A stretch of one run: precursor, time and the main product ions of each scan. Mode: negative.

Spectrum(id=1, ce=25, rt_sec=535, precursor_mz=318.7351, peak_list=[(87.6521, 29), (113.3314, 28), (121.1961, 31), (286.9142, 30), (301.5295, 72), (301.5679, 54), (318.7349, 999)])

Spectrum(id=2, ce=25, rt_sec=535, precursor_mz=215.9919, peak_list=[(144.0072, 24), (215.9916, 999)])

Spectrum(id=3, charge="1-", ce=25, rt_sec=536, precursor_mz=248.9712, peak_list=[(248.9714, 999), (249.0338, 13), (249.1481, 32)])

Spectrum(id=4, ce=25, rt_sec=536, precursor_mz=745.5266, peak_list=[(78.8922, 32), (78.9571, 102), (108.9899, 32), (140.0098, 357), (168.0448, 30), (237.1450, 29), (277.3407, 34), (279.2300, 38), (307.2073, 37), (315.3025, 36), (505.2792, 70), (627.5161, 36), (699.4720, 87), (745.5229, 999)])

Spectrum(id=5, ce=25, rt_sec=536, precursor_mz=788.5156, peak_list=[(110.9361, 117), (132.0857, 129), (244.8040, 104), (265.2161, 205), (279.2307, 884), (281.2471, 362), (285.2581, 267), (303.2318, 808), (305.2479, 464), (329.2467, 999), (647.9670, 109), (728.5175, 190), (788.5202, 556)])

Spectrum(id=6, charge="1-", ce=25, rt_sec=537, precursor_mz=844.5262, peak_list=[(110.9393, 34), (112.9839, 999), (749.2079, 30)])

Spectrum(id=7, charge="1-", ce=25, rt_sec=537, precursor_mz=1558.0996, peak_list=[(168.0413, 45), (226.9558, 38), (253.2153, 870), (255.2310, 690), (259.2406, 55), (281.2466, 66), (303.2307, 999), (304.2354, 39), (480.3061, 128), (716.5196, 728), (717.5265, 69), (766.5345, 779), (767.5360, 60), (776.5417, 40)])

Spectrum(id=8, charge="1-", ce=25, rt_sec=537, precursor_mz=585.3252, peak_list=[(159.0829, 999), (321.7078, 45), (410.3634, 46), (447.2785, 47)])

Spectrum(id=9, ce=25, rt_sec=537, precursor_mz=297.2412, peak_list=[(154.8537, 22), (297.2411, 999)])

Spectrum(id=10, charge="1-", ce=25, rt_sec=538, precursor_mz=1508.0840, peak_list=[(79.5481, 727), (82.7519, 999), (168.0540, 713), (195.2504, 699), (216.9200, 687), (230.3601, 924), (253.2152, 977), (301.5438, 983), (362.1942, 826), (528.7548, 923), (555.7546, 704), (713.0986, 783)])

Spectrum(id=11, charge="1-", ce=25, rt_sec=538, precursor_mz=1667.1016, peak_list=[(98.3928, 31), (152.9938, 48), (222.9992, 45), (241.0099, 173), (283.2619, 180), (297.0361, 34), (301.5557, 33), (303.2311, 193), (419.2535, 118), (581.3065, 96), (885.5451, 999)])

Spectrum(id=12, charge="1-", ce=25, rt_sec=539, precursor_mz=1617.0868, peak_list=[(78.9573, 192), (80.9740, 61), (96.1571, 71), (152.9934, 401), (283.2623, 999), (301.5327, 365), (327.2308, 150), (419.2541, 735), (437.2629, 281), (747.4924, 735), (748.4953, 67), (834.5233, 456), (885.5468, 543), (1046.0034, 77)])

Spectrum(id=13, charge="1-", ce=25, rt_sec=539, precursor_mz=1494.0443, peak_list=[(140.0098, 34), (196.0350, 53), (229.1953, 43), (255.2311, 764), (283.2414, 367), (327.2309, 999), (452.2769, 188), (617.5867, 32), (762.5026, 854), (763.5048, 131), (817.9562, 47), (1014.6144, 35), (1427.1901, 37)])

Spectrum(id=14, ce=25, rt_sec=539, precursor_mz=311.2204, peak_list=[(293.2116, 249), (311.2208, 999)])

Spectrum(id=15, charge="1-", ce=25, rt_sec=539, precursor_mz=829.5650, peak_list=[(255.2308, 372), (256.2343, 366), (257.2374, 155), (259.2411, 46), (260.2443, 73), (303.2307, 704), (304.2342, 999), (305.2371, 532), (306.2388, 124), (481.3093, 72), (482.3143, 66), (767.5352, 65), (768.5405, 203), (769.5440, 715)])

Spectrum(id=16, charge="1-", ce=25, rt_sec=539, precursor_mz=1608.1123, peak_list=[(255.2311, 360), (259.2411, 50), (303.2307, 999), (480.3065, 94), (766.5349, 796), (767.5390, 51)])

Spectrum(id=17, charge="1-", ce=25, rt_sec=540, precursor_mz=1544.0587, peak_list=[(84.7219, 32), (140.0103, 60), (229.1945, 50), (255.2311, 684), (283.2411, 374), (327.2306, 999), (434.2661, 30), (452.2755, 189), (762.5032, 905)])

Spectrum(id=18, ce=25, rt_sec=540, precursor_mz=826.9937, peak_list=[(255.2311, 386), (259.2410, 56), (303.2307, 999), (480.3069, 91), (766.5349, 389)])

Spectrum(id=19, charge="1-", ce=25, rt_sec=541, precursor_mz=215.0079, peak_list=[(215.0079, 999), (215.0569, 10)])

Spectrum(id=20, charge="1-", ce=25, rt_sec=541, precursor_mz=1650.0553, peak_list=[(78.9574, 32), (98.3929, 38), (152.9939, 50), (222.9995, 42), (241.0100, 175), (283.2623, 187), (303.2308, 201), (419.2540, 114), (581.3065, 100), (885.5446, 999), (886.5460, 65)])

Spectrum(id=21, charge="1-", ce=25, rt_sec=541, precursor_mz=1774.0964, peak_list=[(78.9574, 84), (152.9938, 115), (222.9995, 72), (241.0101, 330), (283.2622, 346), (284.2656, 79), (297.0363, 52), (303.2308, 327), (304.2337, 92), (419.2544, 182), (581.3057, 126), (582.3105, 62), (885.5449, 979), (886.5483, 999)])

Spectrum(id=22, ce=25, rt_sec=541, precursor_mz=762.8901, peak_list=[(140.0099, 68), (196.0361, 56), (229.1943, 65), (255.2310, 826), (283.2411, 443), (327.2306, 999), (434.2663, 33), (452.2755, 185)])

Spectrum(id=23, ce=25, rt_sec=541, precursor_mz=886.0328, peak_list=[(78.9574, 102), (152.9940, 254), (222.9995, 188), (241.0100, 825), (259.0207, 62), (259.2421, 75), (283.2622, 925), (297.0359, 134), (303.2308, 999), (419.2542, 461), (439.2208, 67), (581.3066, 408), (599.3192, 102), (601.2761, 68)])

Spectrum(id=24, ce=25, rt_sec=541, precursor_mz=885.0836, peak_list=[(101.0758, 999), (126.0016, 945), (517.0344, 938), (706.3438, 965)])

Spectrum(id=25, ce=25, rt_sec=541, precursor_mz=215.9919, peak_list=[(144.0072, 25), (215.9919, 999)])

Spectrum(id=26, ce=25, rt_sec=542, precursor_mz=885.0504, peak_list=[(111.0887, 999), (254.2695, 994), (676.0602, 868), (727.2576, 962)])

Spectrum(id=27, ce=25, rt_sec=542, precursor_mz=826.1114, peak_list=[(87.6615, 722), (98.2781, 697), (115.1389, 696), (150.4729, 637), (192.4503, 740), (231.3585, 999), (548.2933, 642)])

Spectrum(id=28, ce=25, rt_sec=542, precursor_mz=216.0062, peak_list=[(144.0072, 999)])

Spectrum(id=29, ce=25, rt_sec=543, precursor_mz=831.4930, peak_list=[(255.2306, 844), (256.2340, 423), (283.2395, 299), (284.2440, 281), (303.2292, 104), (304.2351, 189), (305.2376, 240), (306.2390, 116), (327.2307, 757), (328.2340, 670), (452.2748, 125), (453.2792, 75), (763.5058, 999), (770.5444, 115)])

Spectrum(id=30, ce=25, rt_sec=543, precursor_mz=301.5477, peak_list=[(90.6003, 682), (98.2726, 999), (148.0846, 816), (185.3851, 688), (230.8831, 758), (301.5437, 886)])

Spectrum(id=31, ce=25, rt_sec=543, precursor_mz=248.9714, peak_list=[(75.8741, 10), (106.1445, 11), (110.9417, 17), (248.9711, 999)])

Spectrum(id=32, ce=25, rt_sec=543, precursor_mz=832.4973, peak_list=[(255.2297, 485), (256.2332, 611), (284.2448, 288), (305.2397, 258), (327.2312, 448), (328.2327, 711), (329.2346, 634), (439.2929, 264), (542.7424, 262), (726.0233, 283), (764.5123, 999)])

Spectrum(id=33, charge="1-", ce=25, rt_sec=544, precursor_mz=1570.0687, peak_list=[(140.0101, 66), (255.2312, 552), (281.2475, 209), (283.2407, 418), (301.5246, 163), (301.5667, 67), (327.2307, 999), (452.2738, 134), (478.2907, 43), (762.5021, 537), (763.5068, 85), (788.5273, 169), (1017.2691, 46), (1541.2286, 45)])

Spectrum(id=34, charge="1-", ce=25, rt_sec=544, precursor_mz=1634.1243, peak_list=[(134.0485, 49), (255.2314, 297), (259.2410, 84), (281.2468, 150), (292.4060, 43), (301.5203, 149), (301.5642, 134), (303.2308, 999), (327.2314, 50), (329.2469, 150), (480.3097, 78), (727.5411, 50), (766.5363, 487), (792.5479, 567)])

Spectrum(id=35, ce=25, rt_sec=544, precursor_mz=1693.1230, peak_list=[(110.9447, 45), (158.8272, 49), (231.6911, 52), (241.0110, 162), (283.2629, 156), (303.2307, 227), (381.7531, 50), (419.2550, 118), (581.3083, 64), (885.5438, 999), (1006.6843, 49), (1295.1532, 52)])

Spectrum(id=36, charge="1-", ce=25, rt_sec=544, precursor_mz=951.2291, peak_list=[(75.9604, 39), (91.0203, 729), (92.9995, 85), (149.0077, 242), (165.0390, 999), (223.0264, 712), (239.0579, 221), (297.0436, 134), (313.0772, 40), (315.0569, 36)])

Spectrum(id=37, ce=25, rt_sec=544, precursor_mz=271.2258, peak_list=[(253.1786, 47), (271.2264, 999)])

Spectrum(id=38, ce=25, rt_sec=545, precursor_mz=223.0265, peak_list=[(179.1064, 13), (223.0263, 999)])

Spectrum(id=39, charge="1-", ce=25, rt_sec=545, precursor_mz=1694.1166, peak_list=[(78.9573, 35), (98.3932, 32), (152.9943, 42), (222.9995, 36), (241.0099, 193), (283.2623, 189), (301.5200, 31), (301.5635, 40), (303.2317, 177), (419.2537, 97), (581.3062, 100), (885.5441, 999), (886.5439, 56)])

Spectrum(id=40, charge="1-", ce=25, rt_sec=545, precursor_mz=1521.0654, peak_list=[(82.6530, 55), (85.4861, 52), (126.4312, 51), (172.7587, 52), (255.2313, 579), (281.2464, 142), (283.2413, 397), (327.2304, 999), (452.2763, 106), (685.5977, 57), (762.5015, 707), (763.5112, 129), (788.5178, 148), (1158.8911, 60)])

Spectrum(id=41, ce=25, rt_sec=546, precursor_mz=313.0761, peak_list=[(75.0070, 168), (91.0203, 999), (92.9997, 105), (255.2304, 36), (269.2104, 46), (297.0455, 76)])

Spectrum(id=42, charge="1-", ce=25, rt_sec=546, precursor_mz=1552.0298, peak_list=[(115.2817, 60), (140.0103, 67), (232.3997, 56), (255.2312, 232), (281.2475, 332), (283.2409, 361), (301.5435, 160), (327.2310, 999), (427.9390, 60), (478.2901, 72), (747.9026, 57), (762.5040, 360), (769.0042, 56), (788.5194, 368)])

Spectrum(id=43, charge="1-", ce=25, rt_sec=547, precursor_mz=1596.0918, peak_list=[(78.9574, 30), (140.0099, 68), (196.0359, 42), (229.1945, 57), (281.2466, 735), (283.2410, 384), (327.2306, 999), (478.2912, 168), (788.5189, 838), (789.5215, 41)])

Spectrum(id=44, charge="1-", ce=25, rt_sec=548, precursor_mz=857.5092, peak_list=[(281.2469, 803), (282.2501, 401), (283.2400, 352), (284.2448, 256), (303.2309, 141), (304.2343, 218), (305.2373, 191), (327.2300, 999), (328.2339, 630), (478.2920, 208), (479.2945, 114), (788.5149, 154), (789.5231, 936), (796.5596, 112)])

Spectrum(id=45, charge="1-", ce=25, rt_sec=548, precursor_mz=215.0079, peak_list=[(214.9589, 6), (215.0079, 999), (215.0472, 6), (215.0566, 9), (215.1283, 5)])

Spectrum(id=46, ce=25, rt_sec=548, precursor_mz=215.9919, peak_list=[(144.0071, 23), (215.9916, 999)])

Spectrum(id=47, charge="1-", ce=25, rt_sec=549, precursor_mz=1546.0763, peak_list=[(140.0099, 59), (196.0361, 46), (229.1942, 65), (281.2466, 743), (283.2412, 422), (301.5274, 33), (327.2307, 999), (328.2356, 31), (478.2906, 185), (788.5187, 871), (789.5212, 53)])

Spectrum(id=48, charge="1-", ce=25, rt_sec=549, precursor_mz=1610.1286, peak_list=[(255.2311, 473), (259.2398, 92), (279.2309, 999), (281.2469, 353), (301.5279, 113), (301.5653, 78), (303.2312, 985), (327.2283, 86), (506.3212, 135), (742.5341, 833), (766.5319, 112), (767.5460, 101), (790.5435, 77), (792.5494, 814)])

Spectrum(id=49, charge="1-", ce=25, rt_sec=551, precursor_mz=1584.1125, peak_list=[(82.5034, 33), (168.0422, 43), (255.2011, 32), (255.2311, 624), (259.2408, 47), (279.2309, 999), (301.5389, 126), (303.2307, 831), (462.2994, 30), (480.3068, 159), (742.5350, 706), (766.5344, 710), (767.5289, 31)])

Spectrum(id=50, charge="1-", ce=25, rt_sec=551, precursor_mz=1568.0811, peak_list=[(78.9574, 205), (126.2207, 37), (152.9937, 395), (168.0514, 38), (283.2624, 999), (301.5470, 110), (303.2306, 307), (419.2539, 779), (437.2650, 404), (439.2236, 143), (558.2759, 40), (723.4926, 974), (810.5237, 749), (1000.9280, 40)])

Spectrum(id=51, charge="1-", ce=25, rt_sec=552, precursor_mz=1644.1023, peak_list=[(78.9574, 45), (98.3929, 47), (126.9031, 63), (152.9939, 44), (222.9991, 40), (241.0098, 165), (283.2627, 182), (301.5421, 37), (303.2308, 228), (419.2532, 119), (581.3066, 102), (861.5473, 48), (885.5447, 999), (886.5479, 92)])

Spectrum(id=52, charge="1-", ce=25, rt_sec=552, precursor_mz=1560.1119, peak_list=[(255.2310, 313), (279.2309, 999), (480.3053, 68), (742.5353, 756)])

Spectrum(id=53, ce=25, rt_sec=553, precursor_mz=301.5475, peak_list=[(82.5978, 806), (99.2097, 879), (132.6897, 720), (156.6537, 870), (193.2519, 793), (200.7492, 763), (234.7070, 999)])

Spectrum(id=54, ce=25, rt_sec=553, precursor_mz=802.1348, peak_list=[(87.0818, 331), (109.8566, 367), (144.8932, 436), (164.9612, 353), (279.2300, 803), (742.5396, 999)])

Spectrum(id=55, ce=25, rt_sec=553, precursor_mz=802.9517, peak_list=[(255.2310, 314), (279.2309, 999), (480.3064, 65), (742.5351, 452)])

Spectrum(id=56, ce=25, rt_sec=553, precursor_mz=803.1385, peak_list=[(255.2310, 335), (279.2308, 999), (480.3062, 61), (742.5350, 480)])

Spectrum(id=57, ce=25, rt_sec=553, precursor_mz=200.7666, peak_list=[(77.0601, 662), (82.0275, 729), (117.9007, 567), (136.1014, 589), (139.1113, 999), (140.0335, 655), (183.0996, 714)])

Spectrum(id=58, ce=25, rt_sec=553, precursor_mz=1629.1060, peak_list=[(112.9838, 999), (255.2319, 49), (279.2305, 167), (742.5356, 109)])

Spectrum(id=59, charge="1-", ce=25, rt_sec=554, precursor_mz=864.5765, peak_list=[(152.9936, 35), (168.0412, 35), (224.0675, 43), (226.9742, 84), (229.1960, 47), (241.0104, 33), (269.2469, 665), (279.2311, 30), (283.2390, 321), (284.2646, 49), (327.2308, 999), (327.2755, 45), (494.3217, 214), (804.5502, 705)])

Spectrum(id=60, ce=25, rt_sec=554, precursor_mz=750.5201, peak_list=[(78.9576, 70), (168.0416, 178), (229.8054, 65), (241.2153, 65), (255.2318, 85), (256.2347, 111), (281.2462, 257), (282.2495, 305), (283.2518, 214), (301.2151, 77), (329.2456, 150), (689.5607, 360), (690.5613, 999), (750.5215, 549)])

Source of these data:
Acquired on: Thermo Q Exactive Plus Orbitrap
Run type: pooled QC
Method: negative mode, reversed phase C18
Run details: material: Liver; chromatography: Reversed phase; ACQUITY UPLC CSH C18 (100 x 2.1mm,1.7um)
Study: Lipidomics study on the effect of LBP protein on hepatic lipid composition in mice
